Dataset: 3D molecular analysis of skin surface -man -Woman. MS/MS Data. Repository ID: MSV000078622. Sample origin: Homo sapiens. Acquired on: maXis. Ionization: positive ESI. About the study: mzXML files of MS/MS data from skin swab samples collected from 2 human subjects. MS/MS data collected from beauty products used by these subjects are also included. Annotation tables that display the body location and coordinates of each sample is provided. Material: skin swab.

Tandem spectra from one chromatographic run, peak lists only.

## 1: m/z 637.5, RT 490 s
637.5;1.00, 637.4;0.12, 635.5;0.16, 635.0;0.18, 634.6;0.12, 618.6;0.16, 609.7;0.30, 592.8;0.16, 571.8;0.14, 566.9;0.12, 542.7;0.15, 505.0;0.12, 498.9;0.60, 435.2;0.18, 431.9;0.14, 430.9;0.21, 401.1;0.19, 381.3;0.14, 371.7;0.13, 355.3;0.20, 337.1;0.25, 334.2;0.16, 303.1;0.13, 262.2;0.18, 229.0;0.12, 227.0;0.16, 223.7;0.17, 157.1;0.21

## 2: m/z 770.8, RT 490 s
770.8;0.35, 769.1;0.29, 768.6;0.30, 768.5;0.24, 768.0;0.29, 767.7;0.37, 766.5;0.27, 730.3;0.36, 703.9;0.27, 635.8;0.24, 634.9;0.27, 632.9;0.23, 606.8;0.26, 567.9;0.35, 498.9;0.22, 451.4;0.31, 443.3;0.24, 365.1;0.32, 362.9;0.32, 355.9;0.32, 333.1;0.29, 299.0;0.37, 249.1;0.38, 229.0;0.39, 228.0;0.23, 226.9;1.00, 216.9;0.33, 186.4;0.48

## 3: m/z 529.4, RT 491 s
529.4;0.12, 529.4;1.00, 527.8;0.09, 526.3;0.05, 513.1;0.07, 508.4;0.10, 505.4;0.10, 481.4;0.07, 481.3;0.13, 465.2;0.09, 441.2;0.15, 430.9;0.11, 422.9;0.07, 418.2;0.10, 408.4;0.09, 391.1;0.06, 365.1;0.13, 337.1;0.09, 333.8;0.12, 257.0;0.09, 250.2;0.09, 242.9;0.03, 227.0;0.03, 195.0;0.16

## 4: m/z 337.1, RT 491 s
337.5;0.10, 337.1;1.00, 335.2;0.22, 320.8;0.06, 312.2;0.11, 299.2;0.13, 298.0;0.10, 290.2;0.15, 284.4;0.13, 280.5;0.15, 264.8;0.02, 233.7;0.16, 220.3;0.17, 199.2;0.15, 139.1;0.15

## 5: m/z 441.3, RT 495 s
441.4;0.15, 441.3;1.00, 439.3;0.07, 436.9;0.07, 359.3;0.02, 358.0;0.15, 332.3;0.12, 324.8;0.10, 309.2;0.06, 306.9;0.08, 289.2;0.11, 268.1;0.15, 262.9;0.15, 259.3;0.02, 248.1;0.12, 245.2;0.13, 244.9;0.12, 227.0;0.22, 223.1;0.09, 220.9;0.13, 209.0;0.08, 209.0;0.09, 199.1;0.04, 196.5;0.11, 159.0;0.11

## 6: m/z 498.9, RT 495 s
497.4;0.30, 497.3;0.32, 483.8;0.28, 445.7;0.05, 416.2;0.30, 414.8;0.29, 346.8;0.22, 320.9;0.41, 295.0;0.46, 226.9;1.00

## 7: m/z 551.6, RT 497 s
551.6;0.81, 549.5;0.22, 548.8;0.11, 548.3;0.44, 513.3;0.24, 483.2;0.16, 482.2;0.12, 465.9;0.30, 460.9;0.24, 459.7;0.05, 441.3;0.24, 440.2;0.05, 390.0;0.21, 353.9;0.35, 351.1;0.18, 336.9;0.27, 300.4;0.38, 299.3;0.29, 298.3;1.00, 297.3;0.31, 296.3;0.31, 295.2;0.38, 236.1;0.28, 175.5;0.40, 132.0;0.34, 86.1;0.20

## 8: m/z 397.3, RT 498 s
397.6;0.05, 397.4;0.13, 397.4;0.12, 397.3;1.00, 397.2;0.12, 395.2;0.15, 379.9;0.12, 365.3;0.08, 356.9;0.12, 343.6;0.14, 336.8;0.15, 325.2;0.12, 319.9;0.02, 303.3;0.12, 283.8;0.23, 233.1;0.12, 226.9;0.17, 223.5;0.09, 171.5;0.12, 166.2;0.11, 147.9;0.16, 133.9;0.16, 107.8;0.21, 98.6;0.19, 93.7;0.17

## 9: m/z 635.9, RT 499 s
635.8;0.32, 635.5;0.58, 633.5;0.36, 633.4;0.91, 633.1;0.38, 632.8;1.00, 632.5;0.47, 627.8;0.23, 612.7;0.25, 571.4;0.25, 566.9;0.31, 503.1;0.23, 498.9;0.61, 430.9;0.35, 411.4;0.44, 365.1;0.34, 362.9;0.55, 294.9;0.37, 284.3;0.27, 240.9;0.39, 227.0;0.37, 159.0;0.36, 89.5;0.35

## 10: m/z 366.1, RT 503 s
366.4;0.17, 366.3;0.27, 366.2;0.21, 366.1;1.00, 365.9;0.18, 364.4;0.10, 364.3;0.36, 364.1;0.28, 363.3;0.28, 360.2;0.13, 348.0;0.40, 340.5;0.52, 307.2;0.25, 300.1;0.37, 297.3;0.36, 143.9;0.41, 131.7;0.18, 127.5;0.21, 109.7;0.28, 104.4;0.29

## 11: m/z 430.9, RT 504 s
431.0;0.28, 429.3;0.26, 429.2;0.34, 428.3;0.21, 419.3;0.19, 370.8;0.31, 362.9;0.24, 333.1;0.20, 312.3;0.19, 294.9;0.28, 228.0;0.43, 227.0;1.00, 159.0;0.36, 147.8;0.15, 107.2;0.20, 81.7;0.40

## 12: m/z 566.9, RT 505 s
566.9;0.29, 564.6;0.20, 563.9;0.25, 563.9;0.29, 538.4;0.28, 520.7;0.32, 498.9;0.21, 452.8;0.05, 446.1;0.28, 432.9;0.36, 430.9;1.00, 426.2;0.36, 421.0;0.19, 408.1;0.26, 365.1;0.33, 362.9;0.33, 337.9;0.17, 295.0;0.33, 295.0;0.30, 283.3;0.24, 226.9;0.36, 201.8;0.23, 162.9;0.32, 159.0;0.37

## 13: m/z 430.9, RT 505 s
429.3;0.64, 429.0;0.37, 428.7;0.33, 412.2;0.29, 405.4;0.29, 396.4;0.12, 365.1;0.24, 364.9;0.16, 362.9;1.00, 361.2;0.20, 351.0;0.29, 294.9;0.26, 235.6;0.18, 227.1;0.10, 227.0;0.78, 186.0;0.19, 180.3;0.17, 159.3;0.13, 159.3;0.12, 121.6;0.43, 111.4;0.39, 91.0;0.26, 78.9;0.30

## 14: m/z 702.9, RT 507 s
702.5;0.28, 699.6;0.33, 699.5;0.43, 699.4;0.29, 699.0;0.28, 698.6;0.40, 598.9;0.32, 592.9;0.56, 566.9;0.27, 566.9;0.31, 520.8;0.36, 498.9;0.27, 447.2;0.25, 446.3;0.34, 434.4;0.35, 430.9;1.00, 429.1;0.37, 365.1;0.25, 365.0;0.31, 363.7;0.31, 362.9;0.36, 306.4;0.34, 236.9;0.43, 230.9;0.27, 227.0;0.31, 226.9;0.31, 159.0;0.32, 112.5;0.34

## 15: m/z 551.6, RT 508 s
551.6;1.00, 549.5;0.08, 549.3;0.09, 540.6;0.06, 528.0;0.12, 515.3;0.07, 479.7;0.10, 418.9;0.08, 362.9;0.09, 339.8;0.06, 338.1;0.07, 337.1;0.07, 332.5;0.07, 331.4;0.08, 324.6;0.09, 313.0;0.08, 310.3;0.10, 298.3;0.09, 278.9;0.06, 270.3;0.06, 267.3;0.08, 227.0;0.08, 220.2;0.06, 159.0;0.10, 148.4;0.06, 133.7;0.11, 101.1;0.07, 75.6;0.07

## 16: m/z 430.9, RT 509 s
431.2;0.24, 430.9;0.18, 428.4;0.22, 428.3;0.22, 409.3;0.11, 365.1;0.14, 363.3;0.18, 362.9;0.18, 320.9;0.30, 312.3;0.23, 292.8;0.05, 248.7;0.16, 235.1;0.20, 229.0;0.23, 226.9;1.00, 205.7;0.04, 184.9;0.28, 159.0;0.39, 105.1;0.25, 91.0;0.15

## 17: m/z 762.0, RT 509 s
762.0;0.88, 760.5;0.36, 759.6;0.47, 759.0;0.36, 758.6;0.37, 758.5;0.35, 757.9;0.59, 746.6;0.36, 746.0;0.47, 742.1;0.36, 729.5;0.39, 714.8;0.40, 710.4;0.38, 702.5;0.47, 628.5;0.51, 592.8;0.37, 568.9;0.43, 498.9;0.38, 489.9;0.44, 478.0;0.39, 430.9;0.33, 409.2;0.33, 376.0;0.43, 306.9;0.34, 283.2;0.35, 235.1;0.38, 227.0;1.00, 97.0;0.39

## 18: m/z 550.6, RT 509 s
550.7;0.16, 550.6;1.00, 550.5;0.26, 547.5;0.15, 547.5;0.12, 540.9;0.14, 533.0;0.02, 504.7;0.09, 494.6;0.05, 488.9;0.08, 455.7;0.15, 391.3;0.11, 390.8;0.13, 363.9;0.19, 338.8;0.09, 317.5;0.17, 299.4;0.27, 298.3;0.32, 298.3;0.12, 288.9;0.17, 274.8;0.15, 155.9;0.13, 122.2;0.19, 83.5;0.18, 81.1;0.16

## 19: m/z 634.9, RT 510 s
635.0;0.47, 633.2;0.49, 633.1;0.32, 633.1;0.42, 632.8;0.50, 632.8;0.59, 632.5;0.41, 631.5;0.62, 630.2;0.28, 626.3;0.25, 616.9;0.25, 590.3;0.29, 567.2;0.27, 505.3;0.41, 499.9;0.50, 498.9;0.90, 430.9;0.50, 389.2;0.28, 365.1;0.30, 362.9;0.57, 358.1;0.25, 283.3;0.34, 275.6;0.25, 230.9;0.30, 228.0;0.41, 227.0;1.00, 159.0;0.29, 97.5;0.35

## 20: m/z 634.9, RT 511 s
635.0;0.32, 633.1;0.29, 632.8;0.76, 632.7;0.56, 632.5;0.54, 632.1;0.23, 631.4;0.26, 626.5;0.24, 621.6;0.21, 605.8;0.19, 598.9;0.27, 566.9;0.30, 553.3;0.32, 501.4;0.21, 499.9;0.21, 498.9;1.00, 487.7;0.21, 445.8;0.33, 432.1;0.27, 431.9;0.19, 430.9;0.51, 363.0;0.27, 362.9;0.87, 330.2;0.28, 301.2;0.24, 226.9;0.72, 159.0;0.27, 81.2;0.32

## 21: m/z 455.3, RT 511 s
455.5;0.03, 455.3;1.00, 455.3;0.13, 453.3;0.17, 442.5;0.08, 428.5;0.09, 371.1;0.11, 335.2;0.07, 320.9;0.08, 253.9;0.12

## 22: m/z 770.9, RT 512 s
770.8;0.46, 770.5;0.34, 768.6;0.21, 768.5;0.28, 767.6;0.24, 767.5;0.34, 751.8;0.33, 741.7;0.22, 735.3;0.29, 733.5;0.24, 732.5;0.21, 718.8;0.19, 704.9;0.20, 702.9;0.32, 656.2;0.26, 655.7;0.24, 636.9;0.19, 634.9;0.33, 634.8;0.21, 566.9;0.22, 515.4;0.19, 499.8;0.28, 498.9;0.39, 368.3;0.23, 362.9;0.20, 294.9;0.19, 227.0;1.00, 159.0;0.24

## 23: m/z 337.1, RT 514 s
337.4;0.12, 337.3;0.11, 337.2;0.09, 337.2;0.09, 337.2;0.12, 337.1;1.00, 337.0;0.08, 336.8;0.05, 335.3;0.09, 335.2;0.06, 321.3;0.11, 317.2;0.08, 303.3;0.12, 289.7;0.10, 277.1;0.10, 262.0;0.09, 240.2;0.14, 237.2;0.10, 226.2;0.13, 212.2;0.13, 201.9;0.08, 184.2;0.05, 146.0;0.05, 143.4;0.11, 135.1;0.08, 123.4;0.05, 113.1;0.04, 98.2;0.09

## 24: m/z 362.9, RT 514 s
363.2;0.36, 342.3;0.12, 304.2;0.23, 294.9;0.36, 256.6;0.20, 229.3;0.19, 227.0;0.30, 203.9;0.22, 159.0;1.00, 158.5;0.19, 152.6;0.23, 126.3;0.15, 103.0;0.25, 100.4;0.07

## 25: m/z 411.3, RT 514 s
411.4;0.23, 411.3;1.00, 409.2;0.27, 364.8;0.15, 281.1;0.15, 190.8;0.14, 189.9;0.16, 189.0;0.19, 86.6;0.19

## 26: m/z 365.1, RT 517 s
365.4;0.04, 365.3;0.04, 365.1;1.00, 364.9;0.03, 361.0;0.04, 343.7;0.03, 296.9;0.07, 286.4;0.01, 252.9;0.08, 247.5;0.08, 244.7;0.08, 235.9;0.07, 229.6;0.05, 226.9;0.22, 203.0;0.11, 150.7;0.04, 128.5;0.11, 119.0;0.08, 97.3;0.10, 96.1;0.13, 86.1;0.09

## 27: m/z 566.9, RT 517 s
566.9;0.25, 564.6;0.18, 564.4;0.30, 551.4;0.26, 549.5;0.31, 518.2;0.26, 499.9;0.24, 498.9;0.39, 498.9;0.28, 498.9;0.45, 495.3;0.29, 443.9;0.36, 432.9;0.21, 431.9;0.24, 430.9;1.00, 424.3;0.23, 423.3;0.26, 365.1;0.32, 363.5;0.34, 362.9;0.59, 237.1;0.29, 235.1;0.24, 230.9;0.26, 228.0;0.33, 226.9;0.60, 223.8;0.30, 159.0;0.29, 77.1;0.25

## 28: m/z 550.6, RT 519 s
550.9;0.07, 550.8;0.08, 550.6;1.00, 550.4;0.11, 548.7;0.07, 546.8;0.08, 539.4;0.09, 523.9;0.13, 506.7;0.09, 492.1;0.06, 491.5;0.09, 479.5;0.07, 417.7;0.12, 412.7;0.04, 384.1;0.06, 377.4;0.04, 360.3;0.04, 347.2;0.13, 300.9;0.06, 299.3;0.19, 298.3;0.17, 296.3;0.09, 276.9;0.06, 211.9;0.10, 186.7;0.09, 185.2;0.11, 179.8;0.10, 134.6;0.07

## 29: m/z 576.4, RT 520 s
576.5;0.09, 576.4;1.00, 574.5;0.11, 574.4;0.37, 574.3;0.09, 573.9;0.04, 573.9;0.10, 573.6;0.16, 573.4;0.31, 573.3;0.11, 571.5;0.14, 566.9;0.09, 537.3;0.09, 530.7;0.16, 508.1;0.11, 456.8;0.16, 447.9;0.09, 442.9;0.12, 430.9;0.17, 379.9;0.11, 362.9;0.06, 284.7;0.15, 242.9;0.14, 241.1;0.10, 236.1;0.10, 235.1;0.15, 117.2;0.10, 109.1;0.16

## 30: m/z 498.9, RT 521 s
431.9;0.16, 385.8;0.07, 367.4;0.15, 363.9;0.19, 362.9;0.73, 338.1;0.29, 295.0;0.32, 294.9;0.44, 292.9;0.29, 263.1;0.18, 250.2;0.30, 228.0;0.10, 227.0;1.00, 226.9;0.27, 217.6;0.26, 182.9;0.32, 182.4;0.25, 159.0;0.20, 135.1;0.04

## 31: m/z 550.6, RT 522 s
550.8;0.04, 550.6;1.00, 550.5;0.04, 548.8;0.04, 547.3;0.05, 540.9;0.04, 535.9;0.05, 531.2;0.07, 513.3;0.04, 490.2;0.05, 450.8;0.04, 424.3;0.06, 403.1;0.06, 362.9;0.04, 351.0;0.05, 299.3;0.05, 299.1;0.04, 299.1;0.04, 298.3;0.26, 298.3;0.06, 296.3;0.05, 282.9;0.04, 261.5;0.05, 243.9;0.05, 226.5;0.06, 163.0;0.05, 138.1;0.04, 127.5;0.04

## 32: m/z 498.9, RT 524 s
498.6;0.18, 497.4;0.25, 497.3;0.29, 496.8;0.60, 496.5;0.12, 496.3;0.35, 496.2;0.30, 475.4;0.19, 431.9;0.41, 431.0;0.41, 430.9;0.34, 364.9;0.16, 363.9;0.66, 363.8;0.12, 363.1;0.11, 362.9;1.00, 294.9;0.62, 255.3;0.24, 252.9;0.19, 227.9;0.37, 227.0;0.64, 184.9;0.50, 159.0;0.31, 138.6;0.30, 134.4;0.14, 130.8;0.06, 121.0;0.35, 91.0;0.56

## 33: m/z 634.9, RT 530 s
635.2;0.22, 634.9;0.39, 633.1;0.20, 632.8;0.38, 632.6;0.21, 632.5;0.36, 632.4;0.30, 631.4;0.43, 616.7;0.36, 566.9;0.32, 526.4;0.21, 499.9;0.20, 499.9;0.21, 498.9;0.62, 476.9;0.20, 430.9;0.73, 420.9;0.27, 365.1;0.21, 362.9;0.39, 357.9;0.20, 322.7;0.20, 297.6;0.21, 283.9;0.24, 243.9;0.26, 226.9;1.00, 159.0;0.60, 99.2;0.27, 94.4;0.23

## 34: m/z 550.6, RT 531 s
550.9;0.09, 550.7;0.09, 550.6;1.00, 550.4;0.07, 550.4;0.09, 548.6;0.04, 547.7;0.10, 547.4;0.06, 494.8;0.04, 466.8;0.06, 431.4;0.08, 420.9;0.09, 414.3;0.11, 399.4;0.05, 366.1;0.04, 362.9;0.06, 337.1;0.07, 318.9;0.06, 313.1;0.05, 306.9;0.07, 306.1;0.04, 299.4;0.14, 298.3;0.34, 296.3;0.07, 290.2;0.04, 287.4;0.07, 283.3;0.09, 231.6;0.09

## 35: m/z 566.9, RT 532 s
566.9;0.29, 564.5;0.25, 563.5;0.32, 526.2;0.33, 509.2;0.35, 507.8;0.24, 498.9;0.35, 496.8;0.32, 431.9;0.22, 430.9;0.59, 430.9;0.27, 430.9;0.33, 413.3;0.28, 362.9;0.98, 352.9;0.24, 296.9;0.30, 296.9;0.32, 295.9;0.32, 294.9;1.00, 254.9;0.31, 243.9;0.37, 228.1;0.33, 228.0;0.30, 227.0;0.85, 198.9;0.22, 159.0;0.27, 146.8;0.42, 136.5;0.27

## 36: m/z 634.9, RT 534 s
635.0;0.21, 634.9;0.29, 634.5;0.35, 633.2;0.18, 633.2;0.16, 632.8;0.23, 632.7;0.23, 632.4;0.25, 632.4;0.24, 631.9;0.17, 631.4;0.39, 611.4;0.23, 597.8;0.23, 567.0;0.21, 566.9;0.17, 537.0;0.19, 499.9;0.17, 498.9;1.00, 490.2;0.19, 432.9;0.18, 431.1;0.17, 430.9;0.43, 362.9;0.35, 321.2;0.22, 311.3;0.20, 295.2;0.18, 227.0;0.70, 159.0;0.51

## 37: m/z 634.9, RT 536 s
635.0;0.24, 634.9;0.31, 634.5;0.25, 634.5;0.41, 632.2;0.24, 631.4;0.30, 631.4;0.41, 631.3;0.22, 612.1;0.23, 568.9;0.28, 566.9;0.48, 566.9;0.28, 499.9;0.22, 498.9;0.52, 430.9;0.49, 389.3;0.24, 365.1;0.22, 362.9;0.46, 315.4;0.23, 295.1;0.28, 227.0;1.00, 212.5;0.22, 211.1;0.24, 174.9;0.22, 165.2;0.22, 163.7;0.27, 159.0;0.43, 86.9;0.32

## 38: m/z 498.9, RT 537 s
499.0;0.10, 497.3;0.18, 496.8;0.21, 388.8;0.14, 363.0;0.16, 362.9;0.15, 341.1;0.13, 320.9;0.09, 316.8;0.08, 299.2;0.15, 296.9;0.19, 294.9;0.17, 294.9;0.13, 228.3;0.10, 228.0;0.06, 227.3;0.04, 227.0;1.00, 200.5;0.25, 198.2;0.18, 179.5;0.26, 160.0;0.20, 159.0;0.07, 122.5;0.13, 119.9;0.14, 118.5;0.02, 108.1;0.15, 91.1;0.11, 75.6;0.11

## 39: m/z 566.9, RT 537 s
566.9;0.16, 566.7;0.11, 564.9;0.24, 564.4;0.14, 528.3;0.12, 524.6;0.14, 501.0;0.12, 498.9;0.12, 481.2;0.17, 447.9;0.11, 434.9;0.12, 432.0;0.11, 431.9;0.13, 430.9;1.00, 397.0;0.15, 388.9;0.11, 363.9;0.16, 362.9;0.13, 316.3;0.20, 312.3;0.14, 281.0;0.12, 250.2;0.15, 227.0;0.24, 190.7;0.15, 159.0;0.23, 124.4;0.12, 114.1;0.15, 113.3;0.13

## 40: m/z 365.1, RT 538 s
365.1;1.00, 363.3;0.10, 363.2;0.08, 362.9;0.10, 362.2;0.15, 362.0;0.07, 360.2;0.05, 351.2;0.10, 320.8;0.07, 295.8;0.06, 294.9;0.10, 276.6;0.08, 271.9;0.10, 255.0;0.08, 252.9;0.08, 229.0;0.08, 228.0;0.08, 226.9;0.27, 168.9;0.06, 162.5;0.11, 159.0;0.24, 154.2;0.08, 130.3;0.11, 127.0;0.15, 120.8;0.10, 112.5;0.06, 78.7;0.10, 76.9;0.06

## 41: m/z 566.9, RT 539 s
566.9;0.23, 564.9;0.31, 564.9;0.36, 564.6;0.27, 564.5;0.23, 564.4;0.30, 498.9;0.39, 469.5;0.20, 450.9;0.19, 431.9;0.19, 431.0;0.25, 430.9;0.85, 364.9;0.26, 362.9;1.00, 362.7;0.22, 297.0;0.20, 296.9;0.21, 295.9;0.37, 294.9;0.29, 249.7;0.31, 228.0;0.29, 226.9;0.56, 226.5;0.28, 159.0;0.75, 142.9;0.24, 135.4;0.27, 91.1;0.30, 91.0;0.25

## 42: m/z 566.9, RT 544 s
564.9;0.36, 564.4;0.26, 564.2;0.19, 502.4;0.25, 446.3;0.26, 431.9;0.24, 430.9;0.50, 363.9;0.34, 362.9;0.88, 361.0;0.37, 351.1;0.25, 347.6;0.29, 337.6;0.19, 300.4;0.24, 296.0;0.33, 294.9;0.56, 234.3;0.34, 229.0;0.29, 226.9;1.00, 210.9;0.24, 159.0;0.33, 150.6;0.25, 149.1;0.18, 136.2;0.37, 131.0;0.28, 92.5;0.25, 91.0;0.27, 85.4;0.32

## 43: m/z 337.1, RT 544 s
337.2;0.04, 337.2;0.15, 337.1;1.00, 335.2;0.15, 321.3;0.17, 310.8;0.14, 303.2;0.10, 289.3;0.24, 288.2;0.16, 269.9;0.26, 226.2;0.15, 205.4;0.13, 201.9;0.12, 134.8;0.12, 128.1;0.09, 111.1;0.17, 110.5;0.23, 99.9;0.07, 98.2;0.16, 97.1;0.17, 90.5;0.12, 87.2;0.12, 77.6;0.08

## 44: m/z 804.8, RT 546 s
804.8;0.30, 804.6;0.54, 803.2;0.31, 802.6;0.27, 802.1;0.30, 801.8;0.28, 801.6;0.51, 801.5;0.29, 787.5;0.31, 784.6;0.35, 773.3;0.27, 772.0;0.34, 770.9;0.27, 709.8;0.32, 690.9;0.33, 657.5;0.38, 634.8;0.36, 510.7;0.25, 498.9;0.25, 430.9;0.28, 362.9;0.56, 347.3;0.27, 289.3;0.35, 264.1;0.35, 242.9;0.28, 227.0;1.00, 140.1;0.38, 124.9;0.28

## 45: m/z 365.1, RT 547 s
365.3;0.05, 365.2;0.02, 365.1;1.00, 365.0;0.05, 363.2;0.08, 363.2;0.09, 357.4;0.04, 354.7;0.01, 352.4;0.08, 339.0;0.07, 319.3;0.07, 243.1;0.08, 237.1;0.08, 232.0;0.05, 226.9;0.28, 219.8;0.04, 218.9;0.03, 211.1;0.06, 188.9;0.06, 161.3;0.05, 159.0;0.02, 159.0;0.33, 155.7;0.05, 142.5;0.08, 109.1;0.07, 101.5;0.05, 94.1;0.07

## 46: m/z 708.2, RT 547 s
708.2;0.80, 708.1;0.51, 708.0;0.93, 707.8;0.46, 706.5;0.66, 706.2;0.42, 705.8;0.52, 704.6;0.44, 704.5;0.54, 688.8;0.60, 673.3;0.41, 673.0;0.41, 644.5;0.45, 642.5;0.40, 641.2;0.39, 640.0;0.52, 624.8;0.39, 603.8;0.48, 446.9;0.44, 365.1;1.00, 311.3;0.39, 301.0;0.54, 275.2;0.40, 255.3;0.48, 249.1;0.43, 243.9;0.45, 216.9;0.43, 155.1;0.42

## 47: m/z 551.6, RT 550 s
552.0;0.08, 551.7;0.07, 551.6;1.00, 551.3;0.08, 549.5;0.07, 549.4;0.17, 549.0;0.08, 548.6;0.09, 545.2;0.09, 521.5;0.09, 520.6;0.08, 518.3;0.09, 503.4;0.08, 494.5;0.08, 474.3;0.08, 380.1;0.08, 350.6;0.09, 337.1;0.09, 336.4;0.08, 317.0;0.08, 313.4;0.08, 298.3;0.11, 252.8;0.09, 242.1;0.08, 227.0;0.09, 154.7;0.09, 134.6;0.07, 92.5;0.10

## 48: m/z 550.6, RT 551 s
550.9;0.12, 550.7;0.06, 550.6;1.00, 550.4;0.08, 550.4;0.08, 550.2;0.07, 546.9;0.06, 545.1;0.08, 520.3;0.10, 452.7;0.07, 413.3;0.06, 412.1;0.09, 408.6;0.05, 387.0;0.08, 373.8;0.07, 299.3;0.17, 298.3;0.34, 296.3;0.14, 278.9;0.06, 274.1;0.05, 265.4;0.06, 244.2;0.07, 236.5;0.07, 179.0;0.11, 176.5;0.07, 135.0;0.07, 105.3;0.07, 101.3;0.08

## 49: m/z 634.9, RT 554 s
634.9;0.35, 633.1;0.28, 632.8;0.23, 631.5;0.21, 568.9;0.22, 566.9;0.63, 560.5;0.21, 499.9;0.18, 498.9;0.64, 497.5;0.18, 430.9;1.00, 430.8;0.19, 383.9;0.24, 363.9;0.24, 362.9;0.43, 362.7;0.22, 337.1;0.25, 296.1;0.20, 292.0;0.18, 267.8;0.19, 243.1;0.19, 235.1;0.20, 226.9;0.75, 225.1;0.21, 205.8;0.29, 194.0;0.17, 159.0;0.46, 149.7;0.31

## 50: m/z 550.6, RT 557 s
550.9;0.03, 550.7;0.03, 550.6;1.00, 550.4;0.02, 548.3;0.03, 547.9;0.03, 522.9;0.02, 516.3;0.03, 511.3;0.03, 507.8;0.03, 418.7;0.02, 417.9;0.03, 395.6;0.03, 337.1;0.03, 328.5;0.03, 317.7;0.02, 299.4;0.03, 298.8;0.02, 298.3;0.05, 296.3;0.03, 279.0;0.03, 251.2;0.03, 211.9;0.03, 193.0;0.03, 192.5;0.04, 109.0;0.03, 103.5;0.03, 77.1;0.02

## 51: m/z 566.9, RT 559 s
566.9;0.36, 566.8;0.24, 564.4;0.38, 563.8;0.19, 544.7;0.22, 525.2;0.21, 498.9;0.29, 495.3;0.24, 485.8;0.18, 432.9;0.26, 431.9;0.46, 430.9;1.00, 376.8;0.22, 363.9;0.18, 362.9;0.30, 288.7;0.28, 263.1;0.19, 251.7;0.21, 236.1;0.20, 231.1;0.19, 230.0;0.22, 227.0;0.67, 212.3;0.24, 194.9;0.18, 173.7;0.28, 172.3;0.22, 159.0;0.38, 149.7;0.23
